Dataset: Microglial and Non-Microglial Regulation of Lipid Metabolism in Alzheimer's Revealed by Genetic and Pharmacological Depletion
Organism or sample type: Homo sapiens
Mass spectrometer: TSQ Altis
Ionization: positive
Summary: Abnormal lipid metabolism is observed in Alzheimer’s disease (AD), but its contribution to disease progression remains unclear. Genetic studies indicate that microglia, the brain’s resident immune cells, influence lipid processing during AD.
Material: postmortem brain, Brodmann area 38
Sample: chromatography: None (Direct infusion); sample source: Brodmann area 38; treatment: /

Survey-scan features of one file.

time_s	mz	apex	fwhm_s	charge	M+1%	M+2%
2	413.2	1.8e6	3	-	-	-
2	357.1	1.6e6	3	1	35	-
2	584.4	8.5e5	3	-	-	-
2	516.3	8.5e5	3	1	55	-
2	359.1	8.5e5	3	-	-	-
2	274.2	8.0e5	3	-	-	-
2	356.2	7.6e5	3	-	-	-
2	587.3	3.2e5	3	-	-	-
2	348.2	2.0e6	3	-	-	-
2	382.2	1.3e6	3	-	-	-
2	425.4	1.0e6	3	1	38	-
2	503.3	9.6e5	3	-	-	-
2	212.1	5.7e5	3	-	-	-
2	447.2	5.3e5	3	1	46	-
2	427.2	4.3e5	3	-	-	-
3	307.1	2.0e6	2	-	-	-
3	510.3	1.4e6	3	1	30	-
3	432.3	1.2e6	3	-	-	-
3	291.1	1.1e6	3	-	-	-
3	342.2	1.1e6	3	-	-	-
3	557.2	1.1e6	3	1	26	-
3	278.1	1.0e6	3	-	-	-
3	209.0	9.3e5	3	-	-	-
3	433.2	8.1e5	3	1	21	-
3	556.3	7.0e5	3	-	-	-
3	290.1	6.6e5	3	-	-	-
3	411.2	6.1e5	3	1	32	-
4	306.2	1.4e6	3	-	-	-
4	534.3	1.3e6	2	1	40	-
4	313.1	1.0e6	3	-	-	-
4	548.3	8.5e5	2	-	-	-
4	464.4	7.6e5	3	-	-	-
4	596.2	5.7e5	4	1	56	-
4	220.1	5.6e5	3	-	-	-
4	409.2	4.9e5	3	-	-	-
4	314.1	4.2e5	3	-	-	-
4	465.2	3.9e5	4	-	-	-
4	404.3	3.2e5	4	-	-	-
5	284.0	7.3e6	6	-	-	-
5	335.1	2.8e6	3	-	-	-
5	361.2	1.7e6	3	1	23	-
5	319.2	1.2e6	3	-	-	-
5	286.0	8.5e5	3	-	-	-
5	399.3	8.3e5	2	-	-	-
5	469.2	6.5e5	3	1	16	-
5	509.2	6.5e5	4	-	-	-
5	228.0	6.3e5	3	-	-	-
5	436.2	6.2e5	3	-	-	-
5	400.1	4.9e5	3	-	-	-
5	435.4	3.7e5	5	-	-	-
5	597.7	3.0e5	3	1	45	-
5	479.2	3.0e5	4	-	-	-
5	580.4	3.0e5	6	-	-	-
5	488.0	1.8e5	3	-	-	-
6	311.1	1.8e6	3	-	-	-
6	382.3	1.6e6	3	-	-	-
6	401.1	8.3e5	3	-	-	-
6	402.1	7.8e5	3	-	-	-
6	383.2	7.2e5	3	-	-	-
6	227.1	6.7e5	3	-	-	-
6	310.2	6.3e5	3	-	-	-
6	490.2	6.0e5	3	-	-	-
6	581.3	5.3e5	3	-	-	-
6	536.3	4.6e5	5	-	-	-
6	590.6	1.3e5	6	-	-	-
6	439.3	1.3e6	3	1	27	28
6	437.2	1.2e6	3	1	40	-
6	272.2	6.1e5	3	-	-	-
6	388.3	6.0e5	3	-	-	-
6	354.1	5.1e5	3	-	-	-
6	389.2	4.8e5	3	1	33	-
6	540.4	4.4e5	6	-	-	-
6	515.2	4.0e5	5	1	40	-
7	281.1	2.6e6	3	1	13	-
7	214.1	1.3e6	5	-	-	-
7	435.3	1.1e6	6	-	-	-
7	420.2	9.2e5	3	-	-	-
7	225.0	6.2e5	3	-	-	-
7	320.1	5.1e5	3	-	-	-
7	537.3	4.0e5	6	-	-	-
7	513.2	3.2e5	2	-	-	-
7	538.3	3.2e5	3	-	-	-
7	224.1	2.8e5	3	-	-	-
7	463.2	2.0e5	6	-	-	-
7	593.9	1.1e5	7	-	-	-
8	235.1	1.2e6	3	-	-	-
8	340.3	1.1e6	3	-	-	-
8	417.2	9.1e5	4	-	-	-
8	339.1	7.9e5	3	-	-	-
8	230.1	7.6e5	3	-	-	-
8	518.3	6.9e5	3	-	-	-
8	237.0	5.9e5	4	-	-	-
8	293.1	5.9e5	3	-	-	-
8	418.2	5.7e5	3	1	40	-
8	403.3	5.6e5	3	-	-	-
8	399.2	4.5e5	3	-	-	-
8	449.2	3.9e5	3	1	37	-
8	236.0	3.6e5	3	-	-	-
8	522.3	3.5e5	19	-	-	-
8	542.1	3.3e5	3	-	-	-
8	543.2	2.9e5	9	-	-	-
8	521.3	2.7e5	4	-	-	-
8	576.1	2.6e5	8	-	-	-
8	542.6	2.3e5	5	-	-	-
8	373.1	1.5e5	15	-	-	-
8	292.2	1.4e5	3	-	-	-
8	567.6	1.3e5	6	-	-	-
8	539.9	8.4e4	10	-	-	-
9	379.2	1.7e6	5	-	-	-
9	447.2	1.1e6	3	1	39	-
9	560.3	1.0e6	4	-	-	-
9	309.1	9.0e5	3	-	-	-
9	244.0	8.2e5	3	-	-	-
9	314.2	7.2e5	3	-	-	-
9	561.3	6.8e5	3	-	-	-
9	421.2	5.9e5	5	1	18	-
9	308.2	4.2e5	3	-	-	-
9	378.3	3.7e5	4	-	-	-
9	300.2	3.2e5	6	-	-	-
9	572.7	1.9e5	6	-	-	-
9	579.4	1.9e5	21	-	-	-
9	502.3	1.7e5	20	-	-	-
9	424.3	1.4e5	3	-	-	-
9	553.6	1.4e5	10	-	-	-
10	361.2	1.9e6	3	1	19	-
10	325.1	1.8e6	3	-	-	-
10	439.2	6.8e5	3	-	-	-
10	563.4	6.5e5	3	-	-	-
10	250.1	4.7e5	3	-	-	-
10	533.3	3.1e5	4	-	-	-
10	457.2	3.0e5	3	-	-	-
10	529.3	2.9e5	15	-	-	-
10	431.2	2.6e5	3	-	-	-
10	555.3	2.2e5	18	-	-	-
10	574.2	2.1e5	4	-	-	-
10	556.5	2.1e5	11	-	-	-
10	432.2	1.9e5	3	-	-	-
10	477.2	1.6e5	6	-	-	-
10	476.5	1.2e5	3	-	-	-
10	444.2	8.7e4	5	-	-	-
10	267.1	1.1e6	3	-	-	-
10	272.1	7.2e5	3	-	-	-
10	328.2	6.4e5	3	-	-	-
10	454.2	5.9e5	5	-	-	-
10	329.2	5.9e5	5	-	-	-
10	414.4	5.2e5	3	-	-	-
10	334.2	3.7e5	4	-	-	-
10	455.2	3.6e5	3	-	-	-
10	416.3	3.1e5	8	-	-	-
10	586.6	2.9e5	14	1	45	-
10	330.1	2.9e5	3	-	-	-
10	524.3	2.8e5	18	-	-	-
10	573.5	2.5e5	6	-	-	-
10	387.1	2.2e5	7	-	-	-
10	516.3	1.9e5	12	-	-	-
10	572.0	1.1e5	8	-	-	-
11	291.1	7.7e5	3	-	-	-
11	384.2	6.3e5	2	-	-	-
11	290.2	4.6e5	3	-	-	-
11	485.2	4.3e5	3	-	-	-
11	557.3	4.3e5	11	-	-	-
11	428.3	3.5e5	3	-	-	-
11	473.3	3.4e5	4	-	-	-
11	546.3	2.6e5	17	-	-	-
11	484.6	2.3e5	5	-	-	-
11	590.7	1.8e5	6	-	-	-
11	588.6	1.8e5	6	-	-	-
11	590.0	1.7e5	6	-	-	-
11	515.6	1.2e5	5	-	-	-
12	423.2	7.6e5	3	-	-	-
12	536.3	5.7e5	3	-	-	-
12	255.1	5.5e5	5	-	-	-
12	256.1	4.1e5	3	-	-	-
12	471.3	3.6e5	3	-	-	-
12	511.1	2.6e5	6	-	-	-
12	508.2	2.2e5	6	-	-	-
12	507.3	2.0e5	19	-	-	-
12	408.2	1.7e5	5	-	-	-
13	319.1	1.3e6	3	-	-	-
13	253.1	1.1e6	2	1	18	-
13	434.2	8.2e5	4	-	-	-
13	433.3	6.9e5	3	-	-	-
13	576.4	6.4e5	4	-	-	-
13	438.2	6.1e5	3	-	-	-
13	437.3	5.6e5	3	-	-	-
13	395.2	4.1e5	3	1	25	-
13	439.2	3.1e5	5	-	-	-
13	466.2	2.3e5	3	-	-	-
13	495.2	2.3e5	4	-	-	-
13	394.3	1.7e5	4	-	-	-
13	534.8	1.0e5	18	-	-	-
14	405.2	1.0e6	3	-	-	-
14	481.2	9.4e5	3	1	32	16
14	425.2	5.4e5	3	-	-	-
14	275.1	4.8e5	3	-	-	-
14	491.3	3.9e5	4	1	36	-
14	480.4	3.6e5	3	-	-	-
14	489.2	2.6e5	5	-	-	-
14	595.1	2.5e5	8	-	-	-
14	488.3	1.9e5	6	-	-	-
